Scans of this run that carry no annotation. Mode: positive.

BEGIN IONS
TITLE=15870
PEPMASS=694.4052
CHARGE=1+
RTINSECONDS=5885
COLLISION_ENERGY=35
234.9093 191
265.2729 62
279.0998 112
309.0453 73
323.0118 110
455.0145 80
497.0894 999
498.1274 530
658.5692 70
677.2281 73
END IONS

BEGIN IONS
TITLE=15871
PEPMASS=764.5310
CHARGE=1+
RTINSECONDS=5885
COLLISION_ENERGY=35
497.4393 376
508.5518 412
522.0221 470
546.5271 385
584.2938 393
650.2316 353
695.9131 448
718.4789 888
729.3522 334
746.1306 999
END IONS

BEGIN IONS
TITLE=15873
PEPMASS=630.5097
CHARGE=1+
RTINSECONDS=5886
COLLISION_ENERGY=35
333.1815 26
335.2934 156
337.3931 89
503.2868 30
595.5228 168
612.2809 55
613.5468 999
END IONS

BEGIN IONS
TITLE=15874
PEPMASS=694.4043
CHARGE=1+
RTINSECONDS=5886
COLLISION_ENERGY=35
235.0909 188
265.0858 68
279.0860 121
309.0605 98
322.9374 128
367.0108 64
454.9871 117
497.1144 999
498.1876 296
659.0071 103
END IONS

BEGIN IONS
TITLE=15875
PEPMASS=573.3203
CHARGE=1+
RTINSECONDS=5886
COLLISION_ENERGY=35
161.0854 108
239.3023 45
247.1485 89
265.0146 81
279.2523 43
293.2054 61
321.2301 999
395.1482 176
413.0901 65
555.2233 367
END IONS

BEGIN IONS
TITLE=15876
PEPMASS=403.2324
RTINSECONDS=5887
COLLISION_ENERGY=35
152.9789 82
213.0161 80
271.1170 131
311.2559 70
319.2239 999
328.8241 418
361.1322 77
375.2053 145
384.7341 169
385.4223 116
END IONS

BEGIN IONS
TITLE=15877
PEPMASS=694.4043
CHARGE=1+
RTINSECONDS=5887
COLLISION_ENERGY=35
235.0383 438
278.9217 223
323.0178 204
454.8522 185
497.1920 878
498.0853 879
499.0549 999
660.1080 176
660.8912 213
678.3539 154
END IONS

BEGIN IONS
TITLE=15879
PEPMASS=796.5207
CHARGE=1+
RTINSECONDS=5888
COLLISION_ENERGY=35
529.5640 201
599.9447 244
627.5755 390
632.2984 270
634.2876 445
698.4910 230
743.5494 345
750.8541 256
764.3607 298
778.4595 999
END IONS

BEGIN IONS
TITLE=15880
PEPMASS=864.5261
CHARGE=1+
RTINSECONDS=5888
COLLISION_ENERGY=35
477.4382 61
483.5424 62
501.4592 53
682.9567 363
683.7346 49
743.2690 277
805.6848 63
814.2536 48
828.9146 120
846.9092 999
END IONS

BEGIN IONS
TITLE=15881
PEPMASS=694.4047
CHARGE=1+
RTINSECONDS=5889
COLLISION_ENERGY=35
234.9871 402
236.1141 176
237.1069 190
278.9035 273
279.8137 150
322.9386 267
497.0258 999
498.1478 837
499.1052 970
660.3165 215
END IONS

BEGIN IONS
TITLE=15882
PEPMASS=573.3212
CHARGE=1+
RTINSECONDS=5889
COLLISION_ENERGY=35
160.9811 91
247.1018 93
263.0621 139
287.1871 36
321.3196 999
395.1490 174
413.1804 58
421.1641 79
537.1746 72
555.1799 311
END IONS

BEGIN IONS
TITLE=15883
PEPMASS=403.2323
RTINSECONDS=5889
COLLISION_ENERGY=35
179.1637 86
271.0442 94
272.9561 154
283.0851 106
284.1077 125
318.1823 84
319.1602 999
328.8345 793
361.3271 153
385.0715 108
END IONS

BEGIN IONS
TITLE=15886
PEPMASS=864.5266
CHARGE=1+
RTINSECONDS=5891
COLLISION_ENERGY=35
477.2229 147
501.2385 188
518.9100 93
664.4385 103
665.2623 197
683.0792 999
743.3564 360
788.7635 93
846.7997 925
847.4421 598
END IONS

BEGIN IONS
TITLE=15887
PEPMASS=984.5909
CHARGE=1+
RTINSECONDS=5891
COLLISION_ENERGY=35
324.9723 498
498.3085 999
546.4299 944
688.3737 802
706.2014 615
798.0455 779
821.5209 503
836.4254 477
886.6653 497
922.8253 521
END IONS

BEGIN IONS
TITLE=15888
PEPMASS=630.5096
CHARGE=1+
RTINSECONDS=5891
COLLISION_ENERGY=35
261.2338 67
335.3637 40
336.3391 60
337.1263 53
559.2128 64
573.3533 46
595.4930 44
596.5739 259
613.6185 257
614.5102 999
END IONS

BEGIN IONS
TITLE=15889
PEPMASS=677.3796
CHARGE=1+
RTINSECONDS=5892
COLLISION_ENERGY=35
383.3051 120
417.3157 136
491.2955 307
559.5628 147
591.5330 128
615.3542 126
617.3775 466
630.8967 116
659.1434 999
660.0833 112
END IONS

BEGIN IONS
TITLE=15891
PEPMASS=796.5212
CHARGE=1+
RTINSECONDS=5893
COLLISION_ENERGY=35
253.0721 306
409.3663 276
519.4252 287
527.1991 172
534.9096 196
573.6824 230
591.0446 218
721.5591 195
761.7742 209
779.2796 999
END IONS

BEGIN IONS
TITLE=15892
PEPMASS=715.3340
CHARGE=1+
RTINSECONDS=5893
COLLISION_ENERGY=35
467.3232 122
547.3705 112
573.4749 999
655.6396 110
657.6958 138
661.3249 122
671.4587 150
696.3616 277
697.4045 371
698.3394 118
END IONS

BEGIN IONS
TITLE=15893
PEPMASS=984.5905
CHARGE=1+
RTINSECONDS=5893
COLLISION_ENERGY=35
475.0363 575
583.3984 742
622.1015 521
749.4717 408
802.1564 834
880.2421 594
910.7120 999
925.1331 390
926.8184 427
965.7230 557
END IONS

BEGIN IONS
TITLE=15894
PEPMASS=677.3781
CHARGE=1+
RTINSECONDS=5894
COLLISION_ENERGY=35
335.2105 857
449.4420 514
547.2341 761
579.4033 514
589.5757 407
617.4339 623
633.3730 415
658.8395 488
659.5864 999
667.6130 567
END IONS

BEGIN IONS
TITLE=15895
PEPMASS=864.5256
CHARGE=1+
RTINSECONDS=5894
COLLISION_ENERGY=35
501.3466 127
502.5046 98
520.4294 123
605.3288 91
665.9302 345
683.0843 433
684.0071 713
830.1502 158
847.5544 595
848.2505 999
END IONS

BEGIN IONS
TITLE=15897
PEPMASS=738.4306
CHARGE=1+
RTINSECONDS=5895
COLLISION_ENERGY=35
234.9744 210
279.0023 148
322.8522 110
367.0408 105
493.4127 77
498.9595 73
541.1253 918
595.5476 100
596.5264 999
597.5405 130
END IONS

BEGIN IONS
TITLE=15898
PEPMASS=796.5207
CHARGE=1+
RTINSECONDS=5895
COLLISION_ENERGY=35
341.2435 249
519.5011 225
525.3304 220
539.5453 207
551.1506 209
575.4677 270
600.2202 239
633.4118 427
635.3870 402
779.4787 999
END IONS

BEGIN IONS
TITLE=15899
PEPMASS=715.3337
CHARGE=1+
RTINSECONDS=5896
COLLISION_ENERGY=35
351.3798 173
491.2711 137
517.6850 144
519.2352 362
573.4495 999
574.5883 216
641.0239 177
657.7087 126
696.4869 262
697.3204 560
END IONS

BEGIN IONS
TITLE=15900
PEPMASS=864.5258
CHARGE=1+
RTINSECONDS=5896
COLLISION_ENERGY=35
465.5233 134
501.5341 137
502.4457 144
638.9040 90
647.9985 103
666.1512 287
682.9597 213
684.1581 698
847.3412 294
848.2006 999
END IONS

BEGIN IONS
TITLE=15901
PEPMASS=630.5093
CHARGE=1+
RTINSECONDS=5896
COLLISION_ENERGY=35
325.1449 51
335.2376 105
336.3224 67
338.2469 69
443.1307 45
539.3473 49
571.3154 48
596.5670 88
613.5190 362
614.5629 999
END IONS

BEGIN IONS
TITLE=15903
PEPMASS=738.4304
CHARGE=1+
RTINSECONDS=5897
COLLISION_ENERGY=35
235.0291 166
278.8899 134
308.8985 98
322.9445 114
366.9984 88
540.4649 116
541.0969 689
595.5402 170
596.4866 999
597.5297 241
END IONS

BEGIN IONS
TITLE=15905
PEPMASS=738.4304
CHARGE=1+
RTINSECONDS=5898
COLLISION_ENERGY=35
234.9925 230
236.0326 101
278.9679 135
280.0634 125
322.9630 138
499.1727 129
540.9920 999
542.1779 778
597.4717 288
598.5398 194
END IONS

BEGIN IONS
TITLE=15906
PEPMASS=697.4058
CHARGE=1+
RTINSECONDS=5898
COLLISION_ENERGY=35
234.9091 275
237.0218 188
324.0148 163
497.0653 621
498.0950 999
499.0311 823
500.1724 631
661.2337 151
661.9489 232
679.3563 140
END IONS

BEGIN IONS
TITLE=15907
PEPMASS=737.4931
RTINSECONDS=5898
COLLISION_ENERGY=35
485.1554 32
493.3420 79
595.4313 261
596.5403 999
719.4094 42
END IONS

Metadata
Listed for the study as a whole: Petroselinum crispum, blank sample
MS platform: LTQ-FT (Thermo Fisher Scientific)
Run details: cultivar: Paramount; treatment: greenhouse grown, 34S labeled; tissue: shoot; organism: Petroselinum crispum
Data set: LC-MS analysis of parsley
